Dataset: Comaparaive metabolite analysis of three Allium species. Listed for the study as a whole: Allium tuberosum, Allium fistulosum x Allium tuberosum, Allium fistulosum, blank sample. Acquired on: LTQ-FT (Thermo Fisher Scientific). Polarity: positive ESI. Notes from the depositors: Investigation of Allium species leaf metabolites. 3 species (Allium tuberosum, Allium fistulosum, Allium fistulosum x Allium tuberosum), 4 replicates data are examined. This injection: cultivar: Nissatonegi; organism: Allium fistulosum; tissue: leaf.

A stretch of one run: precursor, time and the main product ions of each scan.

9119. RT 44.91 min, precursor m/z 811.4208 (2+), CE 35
308.151 <2>
456.296 <2>
665.818 <8>
666.711 <8>
679.800 <26>
680.550 <36>
722.377 <7>
723.041 <9>
727.653 <5>
728.496 <3>
736.586 <100>
737.491 <18>
787.858 <12>
788.533 <11>
793.231 <9>
793.917 <4>
794.768 <2>
801.730 <8>
994.503 <4>
1065.470 <8>
1066.537 <3>
1164.486 <15>
1165.568 <10>
1166.548 <3>
1221.596 <7>
1222.612 <5>

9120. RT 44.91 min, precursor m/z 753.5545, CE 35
277.183 <7>
349.341 <6>
413.097 <19>
421.424 <6>
428.687 <6>
443.236 <16>
451.369 <8>
461.507 <5>
468.835 <4>
477.182 <12>
485.384 <12>
497.248 <6>
500.728 <14>
503.133 <12>
566.568 <5>
573.363 <11>
591.366 <11>
615.220 <5>
617.630 <8>
621.042 <7>
623.363 <15>
675.641 <6>
687.787 <7>
689.203 <10>
695.064 <11>
699.078 <14>
699.780 <17>
705.648 <13>
717.335 <24>
726.846 <5>
728.203 <15>
730.507 <8>
735.355 <100>
736.136 <9>
738.195 <13>
739.208 <9>

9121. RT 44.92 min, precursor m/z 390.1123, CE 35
136.946 <7>
147.132 <3>
149.883 <9>
162.994 <5>
164.143 <11>
170.000 <3>
178.226 <6>
192.115 <3>
205.064 <6>
223.980 <11>
236.739 <3>
254.737 <3>
273.162 <3>
280.148 <17>
297.269 <23>
298.006 <45>
305.134 <3>
307.935 <100>
313.366 <8>
317.697 <11>
319.233 <3>
321.875 <34>
332.847 <3>
336.272 <3>
343.330 <6>
344.307 <8>
347.870 <8>
354.055 <3>
356.130 <5>
357.384 <3>
358.424 <8>
366.968 <3>
371.426 <9>
372.359 <20>
376.119 <13>
380.454 <8>

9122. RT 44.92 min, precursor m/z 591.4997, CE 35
261.304 <23>
279.183 <2>
299.334 <2>
313.374 <65>
317.341 <18>
333.302 <2>
335.292 <47>
352.996 <2>
369.087 <3>
442.989 <7>
499.522 <4>
517.471 <2>
573.392 <100>
575.061 <11>
576.064 <10>
577.062 <6>

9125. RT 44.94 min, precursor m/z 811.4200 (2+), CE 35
308.184 <2>
665.774 <8>
666.556 <8>
680.168 <51>
681.076 <10>
722.401 <7>
723.060 <10>
728.521 <2>
736.600 <100>
737.540 <23>
788.188 <17>
789.223 <6>
793.188 <7>
794.077 <5>
801.682 <7>
994.430 <3>
1065.446 <7>
1066.473 <4>
1164.595 <16>
1165.546 <10>
1166.526 <3>
1221.584 <7>
1222.563 <4>

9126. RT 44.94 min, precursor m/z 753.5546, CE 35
313.374 <13>
317.222 <6>
337.315 <8>
355.120 <10>
363.140 <8>
383.763 <4>
405.308 <4>
423.101 <9>
438.285 <3>
441.118 <4>
458.979 <10>
477.156 <9>
479.371 <12>
497.171 <17>
519.482 <5>
553.339 <9>
591.482 <8>
604.190 <4>
611.908 <4>
612.573 <5>
621.009 <4>
633.404 <5>
634.209 <11>
661.482 <12>
663.150 <7>
670.848 <5>
675.548 <8>
688.946 <13>
695.059 <4>
698.022 <5>
699.290 <8>
708.179 <6>
717.657 <31>
721.142 <4>
735.364 <100>
739.459 <6>

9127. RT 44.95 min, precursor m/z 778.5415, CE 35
281.000 <29>
282.149 <29>
324.941 <12>
331.166 <10>
355.131 <10>
370.784 <17>
371.847 <12>
427.000 <16>
430.134 <10>
431.077 <14>
437.344 <34>
447.134 <11>
452.180 <9>
477.366 <13>
485.526 <15>
500.309 <100>
502.100 <13>
503.737 <10>
504.565 <25>
506.123 <10>
516.770 <26>
518.293 <29>
581.105 <12>
595.290 <48>
633.432 <12>
637.485 <8>
651.270 <20>
691.675 <8>
692.380 <19>
699.155 <10>
700.776 <10>
719.537 <8>
742.092 <65>
746.010 <11>
751.547 <15>
760.385 <25>

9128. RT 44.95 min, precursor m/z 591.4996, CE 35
243.234 <5>
299.300 <2>
313.302 <61>
317.296 <19>
335.237 <46>
368.874 <2>
442.969 <6>
444.027 <4>
499.495 <4>
517.497 <3>
573.405 <100>
574.970 <9>
575.981 <11>
576.963 <4>

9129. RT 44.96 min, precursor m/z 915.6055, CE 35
283.310 <21>
313.371 <15>
325.176 <16>
335.138 <29>
381.426 <19>
422.392 <13>
449.985 <13>
458.051 <11>
490.379 <24>
498.000 <11>
538.101 <9>
553.435 <16>
568.356 <17>
579.855 <64>
587.023 <27>
660.708 <14>
678.618 <21>
687.792 <12>
694.006 <32>
718.306 <25>
720.156 <15>
750.198 <12>
751.410 <13>
753.173 <42>
776.865 <20>
828.446 <21>
833.772 <53>
834.493 <100>
856.997 <10>
869.782 <19>
870.706 <13>
881.906 <58>
883.338 <19>
897.480 <13>
898.474 <53>
899.989 <28>

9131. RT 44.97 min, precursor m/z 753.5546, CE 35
317.309 <8>
335.271 <7>
337.255 <7>
341.183 <9>
351.252 <6>
425.119 <12>
461.332 <6>
477.381 <39>
481.255 <6>
485.174 <26>
496.730 <6>
501.207 <6>
505.343 <15>
510.103 <8>
530.709 <9>
532.096 <8>
555.483 <8>
573.943 <12>
591.014 <13>
599.593 <9>
600.775 <11>
622.829 <6>
657.691 <17>
661.544 <13>
675.390 <41>
696.154 <7>
698.708 <8>
699.656 <29>
704.143 <17>
707.984 <37>
709.072 <9>
717.350 <34>
726.328 <13>
735.434 <100>
736.622 <15>
737.556 <7>

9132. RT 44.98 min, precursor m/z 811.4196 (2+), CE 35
308.252 <4>
364.319 <2>
439.250 <3>
456.212 <4>
538.351 <3>
555.286 <2>
626.455 <3>
666.120 <17>
666.973 <5>
679.797 <40>
680.640 <50>
722.678 <19>
723.986 <2>
727.393 <2>
728.172 <9>
736.327 <84>
737.014 <100>
737.843 <5>
788.136 <32>
789.058 <7>
793.273 <9>
794.127 <7>
801.691 <9>
802.611 <3>
994.538 <7>
995.607 <3>
1065.462 <11>
1066.432 <6>
1164.577 <28>
1165.567 <18>
1166.495 <6>
1221.486 <11>
1222.575 <7>

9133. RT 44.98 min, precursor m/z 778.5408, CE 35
234.937 <5>
281.158 <8>
282.155 <10>
401.131 <4>
411.104 <6>
413.148 <4>
446.335 <4>
475.369 <5>
483.811 <4>
486.431 <3>
500.385 <98>
503.098 <5>
504.190 <4>
505.401 <5>
516.872 <4>
518.406 <100>
532.105 <8>
573.225 <6>
574.483 <22>
577.060 <13>
595.402 <34>
616.010 <8>
618.182 <8>
619.135 <6>
629.387 <16>
635.807 <5>
655.882 <3>
666.135 <4>
686.427 <7>
690.634 <11>
733.006 <5>
736.848 <7>
742.449 <8>
756.979 <4>
759.549 <21>
764.055 <14>

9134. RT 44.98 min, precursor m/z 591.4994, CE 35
243.294 <7>
257.323 <3>
261.212 <20>
299.309 <3>
313.329 <69>
317.318 <16>
335.249 <48>
442.964 <6>
499.442 <4>
517.448 <3>
573.483 <100>
575.056 <8>
576.099 <11>
577.031 <4>

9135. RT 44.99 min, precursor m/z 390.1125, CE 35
149.026 <5>
166.848 <7>
167.798 <3>
223.124 <3>
224.102 <8>
281.173 <2>
282.124 <14>
297.063 <33>
297.996 <100>
308.066 <11>
321.942 <3>
371.865 <31>

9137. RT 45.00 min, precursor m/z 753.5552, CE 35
295.230 <8>
313.381 <17>
325.290 <7>
369.324 <9>
387.111 <11>
405.388 <17>
427.216 <14>
442.088 <10>
443.134 <10>
472.558 <7>
477.541 <33>
479.723 <7>
485.194 <10>
501.254 <10>
502.262 <7>
507.449 <13>
540.914 <6>
547.613 <8>
581.851 <13>
589.449 <11>
591.405 <11>
633.516 <10>
659.817 <7>
663.222 <6>
665.057 <7>
672.672 <11>
675.485 <18>
681.417 <15>
686.697 <7>
692.918 <7>
717.515 <42>
723.647 <16>
735.413 <100>
736.416 <6>
737.214 <9>
741.761 <11>

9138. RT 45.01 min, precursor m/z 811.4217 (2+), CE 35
308.130 <2>
665.797 <7>
666.543 <6>
680.118 <46>
681.001 <10>
722.651 <14>
723.676 <3>
727.737 <4>
728.651 <3>
736.580 <100>
737.527 <21>
787.869 <11>
788.632 <13>
792.799 <3>
793.597 <8>
801.746 <6>
994.476 <4>
995.357 <2>
1065.535 <7>
1066.583 <3>
1164.546 <15>
1165.546 <9>
1166.544 <4>
1221.638 <6>
1222.601 <4>

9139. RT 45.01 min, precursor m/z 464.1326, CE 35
145.069 <7>
177.199 <10>
191.936 <11>
193.199 <38>
193.986 <38>
195.123 <94>
196.032 <17>
198.084 <9>
207.107 <23>
208.122 <30>
209.131 <100>
210.039 <6>
210.904 <21>
225.123 <7>
281.011 <11>
287.131 <12>
288.308 <11>
293.270 <13>
337.221 <8>
350.983 <7>
351.864 <8>
371.182 <12>
372.210 <6>
374.937 <11>
376.734 <7>
404.145 <6>
406.352 <18>
417.163 <5>
418.248 <11>
419.405 <6>
422.115 <13>
428.440 <11>
434.434 <8>
445.314 <59>
446.441 <22>
447.229 <8>

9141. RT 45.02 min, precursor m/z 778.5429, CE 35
268.270 <4>
314.321 <6>
332.409 <3>
342.098 <3>
430.368 <2>
438.259 <6>
439.496 <4>
441.403 <17>
500.290 <100>
505.288 <2>
506.364 <3>
518.323 <82>
519.034 <13>
553.352 <11>
561.756 <6>
567.666 <4>
570.675 <5>
581.577 <5>
595.696 <5>
616.074 <3>
636.882 <3>
641.387 <20>
651.160 <15>
666.377 <8>
673.344 <4>
699.262 <8>
742.326 <3>
760.238 <39>
761.398 <13>

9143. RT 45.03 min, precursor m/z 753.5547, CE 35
277.046 <5>
313.286 <16>
327.387 <7>
366.354 <9>
388.310 <7>
405.404 <6>
423.441 <10>
427.801 <13>
443.489 <12>
453.282 <8>
459.376 <5>
461.061 <5>
472.703 <9>
477.167 <15>
479.431 <12>
501.213 <23>
515.378 <7>
543.461 <7>
553.717 <17>
571.469 <11>
575.263 <6>
591.307 <8>
612.355 <18>
622.818 <17>
657.469 <5>
665.406 <6>
675.141 <26>
685.724 <21>
699.610 <10>
703.772 <11>
717.611 <22>
718.293 <7>
725.460 <8>
729.951 <8>
735.259 <100>
736.200 <5>

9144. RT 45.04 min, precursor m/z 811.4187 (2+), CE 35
308.187 <3>
456.270 <2>
665.836 <7>
666.517 <5>
680.080 <47>
681.004 <10>
722.679 <13>
723.676 <2>
727.728 <5>
736.600 <100>
737.574 <18>
788.241 <21>
792.782 <3>
793.580 <7>
801.742 <5>
994.469 <4>
995.583 <2>
1065.467 <6>
1066.413 <3>
1164.522 <15>
1165.596 <9>
1166.566 <4>
1221.558 <5>
1222.608 <4>

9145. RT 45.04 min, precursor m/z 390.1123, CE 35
119.902 <4>
135.135 <8>
136.007 <9>
137.164 <16>
152.965 <13>
165.204 <27>
166.949 <12>
174.857 <5>
177.946 <7>
202.209 <7>
224.069 <10>
243.893 <5>
249.188 <9>
251.157 <26>
251.890 <7>
255.239 <7>
264.308 <7>
274.915 <6>
279.256 <8>
292.227 <7>
298.075 <42>
308.032 <100>
311.133 <7>
317.668 <8>
322.204 <24>
330.153 <11>
342.008 <8>
344.198 <8>
348.891 <14>
357.357 <26>
361.333 <33>
370.211 <7>
371.376 <45>
372.375 <90>
375.009 <7>
376.280 <15>

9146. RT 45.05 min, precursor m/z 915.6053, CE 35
257.164 <11>
313.257 <23>
317.693 <32>
334.203 <13>
399.490 <13>
437.215 <30>
482.252 <19>
485.449 <9>
525.805 <59>
542.166 <9>
552.001 <59>
559.517 <10>
596.843 <10>
598.920 <19>
649.324 <19>
654.130 <11>
655.220 <31>
706.125 <11>
732.147 <23>
749.089 <11>
751.314 <25>
760.126 <9>
768.129 <14>
827.647 <15>
833.757 <100>
834.553 <14>
842.666 <11>
866.352 <10>
869.113 <18>
879.273 <10>
881.617 <14>
882.974 <42>
895.666 <11>
897.386 <15>
898.079 <8>
901.226 <54>

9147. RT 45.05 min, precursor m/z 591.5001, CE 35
243.193 <6>
261.306 <22>
279.327 <3>
313.248 <66>
317.268 <20>
335.311 <53>
368.824 <2>
443.097 <6>
499.472 <4>
517.261 <2>
573.412 <100>
575.122 <10>
576.062 <9>
577.112 <3>

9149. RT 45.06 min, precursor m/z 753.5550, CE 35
313.218 <14>
427.318 <12>
433.315 <11>
442.862 <7>
471.432 <11>
472.563 <9>
477.504 <12>
479.498 <7>
485.560 <16>
490.792 <6>
497.688 <10>
502.333 <15>
547.220 <10>
551.446 <11>
553.366 <13>
554.647 <18>
559.093 <22>
591.503 <12>
601.564 <6>
612.156 <13>
627.421 <6>
633.382 <22>
673.552 <11>
675.471 <24>
676.131 <7>
681.551 <18>
698.656 <13>
699.494 <37>
709.507 <9>
717.189 <21>
717.882 <13>
733.738 <7>
735.168 <100>
735.870 <41>
738.049 <7>
738.964 <21>

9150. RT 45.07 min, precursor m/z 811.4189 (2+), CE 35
290.420 <2>
308.158 <4>
439.212 <3>
456.199 <5>
538.193 <4>
555.297 <3>
666.078 <23>
666.997 <6>
671.070 <2>
680.060 <78>
680.990 <14>
682.394 <2>
722.598 <24>
723.487 <7>
727.841 <10>
736.327 <94>
736.994 <100>
737.976 <5>
788.100 <29>
789.036 <10>
793.221 <15>
794.067 <7>
801.723 <9>
994.488 <7>
995.624 <4>
1065.527 <15>
1066.566 <5>
1136.558 <3>
1164.510 <27>
1165.582 <17>
1166.578 <6>
1221.453 <9>
1222.591 <7>
1223.611 <4>

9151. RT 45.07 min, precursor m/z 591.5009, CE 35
243.167 <6>
261.315 <20>
279.178 <2>
299.366 <2>
313.256 <69>
317.268 <16>
335.294 <45>
442.989 <5>
499.424 <4>
573.403 <100>
574.978 <8>
576.040 <8>
577.091 <4>

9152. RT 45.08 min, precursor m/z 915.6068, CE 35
310.299 <52>
394.443 <15>
398.225 <18>
425.438 <15>
515.666 <44>
528.400 <19>
570.267 <42>
575.870 <14>
595.424 <100>
599.086 <58>
631.506 <21>
637.278 <52>
638.288 <14>
661.085 <27>
671.361 <56>
703.227 <15>
716.029 <22>
727.159 <76>
731.604 <50>
733.232 <16>
735.669 <20>
748.825 <40>
761.122 <61>
785.102 <22>
812.611 <27>
833.846 <58>
841.341 <45>
842.894 <16>
855.517 <49>
867.768 <41>
868.903 <81>
879.563 <50>
888.657 <29>
889.277 <27>
896.577 <36>
897.542 <54>

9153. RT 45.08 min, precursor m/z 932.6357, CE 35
273.040 <8>
310.311 <17>
317.102 <17>
335.200 <74>
352.052 <10>
405.318 <9>
443.109 <7>
470.371 <8>
477.831 <28>
480.467 <14>
486.490 <29>
516.987 <7>
529.344 <9>
534.251 <9>
552.629 <8>
573.444 <39>
591.302 <100>
603.532 <21>
632.692 <16>
634.506 <11>
648.382 <23>
675.527 <9>
690.956 <16>
717.638 <8>
723.460 <11>
733.051 <8>
733.755 <12>
754.750 <22>
807.866 <13>
854.302 <9>
856.192 <9>
869.503 <11>
871.041 <9>
874.612 <18>
893.628 <14>
914.571 <15>

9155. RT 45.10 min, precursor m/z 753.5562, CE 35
385.267 <4>
428.134 <6>
439.328 <9>
466.451 <14>
472.248 <4>
477.678 <22>
479.406 <16>
485.410 <14>
497.668 <4>
530.918 <6>
542.536 <5>
546.954 <5>
549.327 <5>
558.712 <9>
573.660 <7>
591.038 <12>
592.549 <4>
605.331 <6>
633.523 <5>
639.499 <6>
657.760 <7>
661.435 <6>
663.685 <5>
675.436 <27>
676.879 <5>
681.209 <6>
688.770 <6>
691.799 <4>
699.569 <16>
717.499 <31>
720.887 <5>
732.186 <11>
735.306 <100>
736.051 <7>
736.843 <7>
739.416 <7>

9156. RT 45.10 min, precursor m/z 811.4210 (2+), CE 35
308.320 <3>
439.263 <2>
456.242 <3>
666.077 <10>
667.104 <3>
679.821 <24>
680.486 <26>
681.371 <3>
722.664 <11>
723.588 <2>
727.446 <2>
728.223 <3>
736.569 <100>
737.484 <15>
788.130 <18>
789.067 <5>
793.160 <9>
794.181 <4>
801.772 <8>
994.509 <4>
995.504 <2>
1065.523 <8>
1066.536 <4>
1164.530 <16>
1165.558 <10>
1166.641 <3>
1221.525 <5>
1222.634 <4>

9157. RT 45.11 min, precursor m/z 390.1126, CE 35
116.988 <6>
119.013 <12>
119.974 <8>
137.154 <67>
138.108 <14>
147.185 <6>
154.047 <5>
165.170 <37>
179.039 <7>
252.198 <6>
254.134 <6>
257.115 <5>
263.175 <8>
265.164 <7>
271.110 <10>
298.242 <6>
307.929 <100>
310.277 <6>
314.264 <26>
321.781 <6>
325.359 <5>
326.253 <7>
330.172 <5>
334.371 <7>
341.289 <15>
344.036 <23>
346.728 <6>
353.103 <6>
361.374 <16>
362.279 <21>
368.320 <8>
371.432 <38>
372.393 <53>
375.050 <20>
376.108 <29>
382.263 <8>

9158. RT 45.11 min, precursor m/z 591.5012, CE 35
243.259 <6>
261.230 <19>
299.304 <3>
313.295 <66>
317.367 <19>
335.367 <52>
353.121 <2>
443.158 <7>
499.410 <5>
517.553 <2>
573.392 <100>
575.040 <7>
576.043 <10>
577.110 <3>

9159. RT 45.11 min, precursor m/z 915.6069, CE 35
310.354 <22>
361.131 <28>
484.991 <9>
490.728 <12>
528.901 <26>
557.667 <18>
559.099 <15>
569.340 <15>
574.689 <39>
585.513 <53>
594.548 <25>
609.163 <18>
662.587 <18>
665.614 <12>
671.616 <41>
673.143 <14>
678.160 <10>
716.276 <15>
729.270 <20>
753.449 <20>
811.383 <12>
817.210 <18>
825.287 <31>
834.379 <26>
841.936 <12>
855.296 <12>
856.500 <14>
869.853 <52>
874.479 <22>
883.623 <97>
897.564 <100>

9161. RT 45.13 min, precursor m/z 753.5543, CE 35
313.280 <18>
338.189 <19>
341.405 <10>
365.016 <8>
405.373 <22>
441.215 <10>
446.297 <17>
461.377 <29>
477.465 <32>
484.748 <14>
485.492 <9>
495.723 <10>
496.871 <11>
497.506 <9>
501.122 <9>
542.140 <12>
543.123 <11>
580.736 <7>
589.361 <9>
591.255 <15>
594.305 <12>
607.293 <7>
625.997 <10>
652.555 <24>
657.374 <9>
657.975 <7>
675.275 <40>
681.600 <9>
687.872 <9>
688.911 <12>
696.370 <8>
707.256 <7>
717.424 <53>
735.368 <100>
738.011 <13>
746.459 <13>

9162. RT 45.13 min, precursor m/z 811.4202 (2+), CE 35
308.200 <2>
439.148 <2>
538.242 <2>
665.739 <5>
666.531 <10>
680.101 <44>
681.048 <8>
722.650 <12>
727.690 <5>
736.608 <100>
737.527 <13>
788.106 <16>
789.041 <7>
793.187 <6>
794.104 <5>
801.787 <6>
994.468 <3>
1065.462 <9>
1066.441 <4>
1164.573 <14>
1165.579 <10>
1166.559 <3>
1221.580 <7>
1222.506 <4>

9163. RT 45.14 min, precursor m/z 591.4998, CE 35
261.296 <20>
279.172 <3>
299.324 <3>
313.377 <70>
317.231 <19>
335.376 <46>
368.993 <2>
443.075 <4>
499.481 <3>
517.465 <2>
573.483 <100>
575.002 <7>
576.044 <7>
577.104 <4>

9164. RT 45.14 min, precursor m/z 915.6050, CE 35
341.258 <39>
436.083 <17>
454.944 <50>
496.438 <59>
527.340 <36>
528.242 <38>
588.391 <36>
605.347 <51>
609.265 <33>
616.751 <41>
634.153 <25>
658.297 <10>
661.062 <39>
668.222 <100>
708.051 <19>
751.786 <26>
771.846 <98>
785.652 <21>
807.114 <63>
808.703 <78>
809.423 <35>
827.647 <52>
830.698 <96>
869.094 <34>
871.558 <14>
879.623 <22>
888.881 <20>
892.458 <17>
896.867 <21>
897.535 <11>

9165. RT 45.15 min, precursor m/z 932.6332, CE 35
313.291 <6>
335.296 <12>
382.083 <6>
448.687 <10>
457.134 <17>
464.517 <8>
532.238 <9>
557.375 <8>
558.232 <5>
560.357 <9>
570.582 <29>
571.676 <21>
573.347 <50>
591.402 <100>
592.498 <23>
604.937 <21>
619.701 <6>
620.471 <14>
622.286 <10>
666.582 <21>
667.545 <8>
675.624 <9>
679.352 <21>
709.050 <6>
721.475 <12>
740.835 <10>
774.030 <5>
797.895 <5>
807.113 <14>
825.354 <8>
842.656 <9>
874.281 <9>
879.463 <17>
896.674 <11>
914.440 <23>
915.772 <16>

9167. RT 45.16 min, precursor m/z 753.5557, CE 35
269.074 <6>
281.117 <4>
313.163 <21>
332.147 <7>
353.402 <5>
369.109 <5>
405.332 <10>
412.292 <4>
419.430 <7>
442.976 <5>
477.336 <50>
478.290 <5>
484.877 <26>
493.095 <5>
573.397 <8>
591.148 <5>
602.400 <4>
603.321 <7>
605.088 <8>
607.713 <5>
611.678 <7>
633.035 <9>
636.353 <5>
657.574 <12>
672.397 <10>
675.424 <27>
681.609 <4>
696.377 <7>
699.468 <22>
706.937 <4>
709.675 <6>
710.626 <6>
717.451 <31>
735.116 <100>
736.324 <9>
739.440 <6>

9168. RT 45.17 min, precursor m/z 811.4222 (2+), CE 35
456.242 <2>
538.203 <2>
665.852 <8>
666.565 <8>
680.064 <45>
680.982 <10>
722.663 <10>
723.589 <2>
727.677 <4>
728.503 <2>
736.616 <100>
737.531 <15>
787.911 <11>
788.610 <13>
792.858 <3>
793.648 <7>
801.757 <5>
994.485 <3>
1065.516 <7>
1066.505 <4>
1164.586 <16>
1165.584 <10>
1166.636 <3>
1221.617 <5>
1222.594 <4>
